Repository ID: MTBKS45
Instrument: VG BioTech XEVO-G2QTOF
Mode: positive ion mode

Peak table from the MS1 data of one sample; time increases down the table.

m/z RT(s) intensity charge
183.986 794 2.6e2 -
142.962 794 4.9e2 -
139.960 794 3.0e2 -
142.964 794 4.5e2 -
156.963 794 3.5e2 -
184.987 794 4.0e2 -
117.936 794 3.1e2 -
145.928 794 2.7e2 -
200.995 795 2.6e2 -
143.959 795 4.5e2 -
112.017 795 2.7e2 -
193.928 795 3.4e2 -
154.967 795 3.6e2 -
182.963 795 3.3e2 -
135.946 795 2.6e2 -
142.961 796 5.5e2 -
193.928 796 3.5e2 -
156.965 796 2.8e2 -
139.963 797 5.0e2 -
126.972 797 2.6e2 -
184.986 797 3.1e2 -
176.971 797 2.6e2 -
158.000 798 3.0e2 -
154.988 798 4.4e2 -
258.888 798 3.3e2 -
145.931 798 4.3e2 -
154.990 799 3.8e2 -
142.959 799 3.8e2 -
163.938 799 3.0e2 -
117.933 800 3.1e2 -
143.960 800 4.9e2 -
186.981 800 2.9e2 -
182.964 801 3.2e2 -
118.944 801 4.7e2 -
158.001 801 3.2e2 -
139.964 802 3.6e2 -
135.946 802 3.5e2 -
128.953 802 3.9e2 -
154.968 802 2.7e2 -
139.961 802 3.6e2 -
145.928 802 3.0e2 -
163.942 802 2.7e2 -
154.991 803 2.7e2 -
142.960 804 4.1e2 -
184.985 804 2.7e2 -
143.957 805 3.7e2 -
111.020 805 4.1e2 -
135.947 805 4.0e2 -
182.962 805 3.6e2 -
193.929 805 2.6e2 -
145.929 806 3.3e2 -
139.965 806 3.8e2 -
111.020 807 2.7e2 -
135.944 807 4.1e2 -
176.974 807 3.1e2 -
130.965 807 5.5e2 -
158.003 808 3.2e2 -
143.959 808 4.4e2 -
130.968 808 4.2e2 -
154.967 808 2.7e2 -
142.961 808 5.1e2 -
139.963 809 4.0e2 1
154.990 809 2.9e2 -
145.929 809 2.9e2 -
163.939 809 2.6e2 -
193.929 810 3.0e2 -
154.968 810 2.6e2 -
163.943 810 3.2e2 -
158.003 810 2.8e2 -
176.975 810 2.8e2 -
143.960 810 5.1e2 -
128.949 811 2.8e2 -
145.930 812 2.8e2 -
182.963 812 2.8e2 -
139.963 813 5.4e2 -
142.962 813 3.6e2 -
128.951 813 3.7e2 -
143.959 814 5.0e2 -
139.967 815 3.1e2 -
145.931 815 2.9e2 -
117.935 816 3.6e2 -
163.941 817 3.8e2 -
118.942 817 5.2e2 -
182.987 817 4.8e2 -
143.959 818 5.1e2 -
142.962 818 3.5e2 -
117.935 819 3.2e2 -
182.991 819 2.9e2 -
145.930 820 3.6e2 -
163.940 820 3.9e2 -
176.972 821 3.3e2 -
145.928 821 3.2e2 -
182.962 821 2.7e2 -
139.965 824 3.1e2 -
176.972 824 3.0e2 1
154.970 824 3.2e2 -
142.962 824 3.9e2 -
143.962 824 3.1e2 -
135.946 824 5.4e2 -
176.974 825 3.0e2 -
186.959 825 5.4e2 -
143.961 825 2.6e2 -
145.930 825 3.2e2 -
182.986 825 4.1e2 -
130.969 826 3.4e2 -
163.940 826 4.1e2 -
117.938 826 3.0e2 -
142.959 827 2.6e2 -
128.950 827 3.1e2 -
139.965 828 3.2e2 -
117.933 828 2.9e2 -
158.002 828 2.7e2 -
182.960 828 2.7e2 -
143.960 828 4.5e2 -
186.954 829 5.5e2 -
176.972 829 3.3e2 -
176.969 829 2.9e2 -
279.094 829 2.6e2 -
186.960 830 4.5e2 -
143.957 831 3.8e2 -
142.962 831 2.7e2 -
182.962 831 2.7e2 -
143.957 832 4.8e2 -
184.987 832 2.7e2 -
163.939 832 3.6e2 -
161.970 832 2.6e2 -
139.963 832 3.2e2 -
130.966 833 4.1e2 -
135.945 834 5.9e2 1
117.935 834 2.8e2 -
142.960 834 3.4e2 -
113.962 834 4.8e2 -
145.929 834 3.2e2 -
128.951 835 3.0e2 -
143.959 835 3.9e2 -
182.988 835 3.4e2 -
145.932 836 2.8e2 -
176.973 836 2.8e2 -
163.940 836 4.4e2 -
135.949 837 3.0e2 -
128.953 837 2.8e2 -
117.934 838 2.6e2 -
204.967 838 2.8e2 -
182.986 839 3.5e2 -
176.974 840 3.1e2 -
176.971 840 3.6e2 -
145.932 841 3.0e2 -
118.941 841 4.0e2 -
182.988 841 2.7e2 -
186.954 841 5.1e2 1
130.967 841 4.3e2 -
163.940 842 4.3e2 -
176.971 842 3.1e2 -
143.961 842 4.2e2 1
118.946 843 2.9e2 -
135.945 843 5.8e2 -
182.983 844 2.9e2 -
143.957 844 2.9e2 -
186.958 845 5.9e2 -
143.960 845 4.4e2 -
118.942 845 5.0e2 -
163.938 846 3.0e2 -
163.941 846 5.0e2 -
117.935 847 3.5e2 -
135.948 847 5.6e2 -
145.929 847 3.2e2 -
176.970 848 2.8e2 -
143.957 850 4.1e2 -
163.940 850 4.2e2 -
176.971 850 3.5e2 -
158.003 851 3.0e2 -
159.966 851 5.5e2 -
176.975 851 3.3e2 -
128.951 851 3.2e2 -
143.961 852 3.9e2 -
130.966 852 4.4e2 -
135.945 852 6.0e2 -
163.940 854 4.5e2 -
113.964 854 3.1e2 -
143.959 855 4.2e2 -
118.945 855 3.0e2 -
186.958 856 4.6e2 1
113.963 856 3.4e2 -
118.942 856 3.7e2 -
128.949 856 3.2e2 -
117.937 856 3.1e2 -
176.974 859 2.7e2 -
117.934 859 4.0e2 -
130.966 859 3.7e2 1
163.940 860 4.7e2 1
143.962 860 2.6e2 -
184.983 861 2.9e2 -
117.935 861 3.6e2 -
186.956 862 6.2e2 -
145.929 862 3.0e2 -
135.944 862 5.3e2 -
135.946 863 6.2e2 -
163.940 863 4.0e2 1
176.972 863 3.3e2 -
117.933 863 3.2e2 -
